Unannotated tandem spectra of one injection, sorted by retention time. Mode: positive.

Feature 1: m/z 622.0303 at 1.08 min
Top at m/z 622.030.
Mid at m/z 540.007.
Low at m/z 289.949, 393.973, 413.983, 415.972, 455.993, 476.000, 477.986, 558.017.

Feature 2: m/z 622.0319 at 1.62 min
Top at m/z 622.031.
Mid at m/z 540.006.
Low at m/z 351.960, 393.973, 413.980, 455.989, 475.996, 477.991, 541.008, 558.018.

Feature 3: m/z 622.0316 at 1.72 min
Top at m/z 622.030.
Mid at m/z 540.004.
Low at m/z 351.962, 393.970, 413.976, 415.975, 455.988, 475.994, 477.989, 558.017.

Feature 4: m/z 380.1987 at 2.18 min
Top at m/z 272.138.
High at m/z 315.180, 375.182.
Mid at m/z 130.051, 183.127, 200.151, 213.090, 227.119, 255.115, 273.139.

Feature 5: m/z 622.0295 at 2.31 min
Top at m/z 622.031.
Mid at m/z 540.009.
Low at m/z 331.957, 393.973, 413.980, 455.992, 475.996, 477.988, 541.014, 558.019.

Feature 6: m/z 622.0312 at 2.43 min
Top at m/z 622.033.
Mid at m/z 540.009.
Low at m/z 244.134, 289.943, 331.961, 393.974, 455.990, 475.996, 477.990, 558.017.

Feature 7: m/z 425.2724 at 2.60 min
Top at m/z 211.146.
High at m/z 169.134, 212.148.
Mid at m/z 136.078, 181.099, 183.151, 197.130, 215.139, 242.153, 312.191.

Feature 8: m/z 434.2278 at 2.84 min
Top at m/z 110.073, 263.141.
High at m/z 129.105, 226.122.
Mid at m/z 176.121, 207.152, 251.153, 289.163, 337.157, 355.165.

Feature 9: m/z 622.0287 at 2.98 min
Top at m/z 622.031.
Mid at m/z 540.006.
Low at m/z 171.080, 331.957, 393.975, 413.983, 455.993, 475.995, 477.990, 558.015.

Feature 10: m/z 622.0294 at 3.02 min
Top at m/z 622.031.
Mid at m/z 540.006.
Low at m/z 289.944, 331.959, 393.972, 413.978, 455.989, 475.995, 477.991, 558.018.

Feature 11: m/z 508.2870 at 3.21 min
Top at m/z 136.077, 217.136, 229.156, 244.168, 337.224.
High at m/z 155.083, 183.152, 252.135, 365.219.
Mid at m/z 233.130.

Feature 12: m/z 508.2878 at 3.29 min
Top at m/z 244.169, 337.226.
High at m/z 136.077, 155.084, 217.136, 252.137, 365.220.
Mid at m/z 183.151, 233.131, 245.139.

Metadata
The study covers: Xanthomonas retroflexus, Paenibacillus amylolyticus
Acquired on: microTOF LC
Sample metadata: medium: 50% tryptic soy agar; extract: pooled methanol, butanol and ethyl acetate; time: 24 h
Title: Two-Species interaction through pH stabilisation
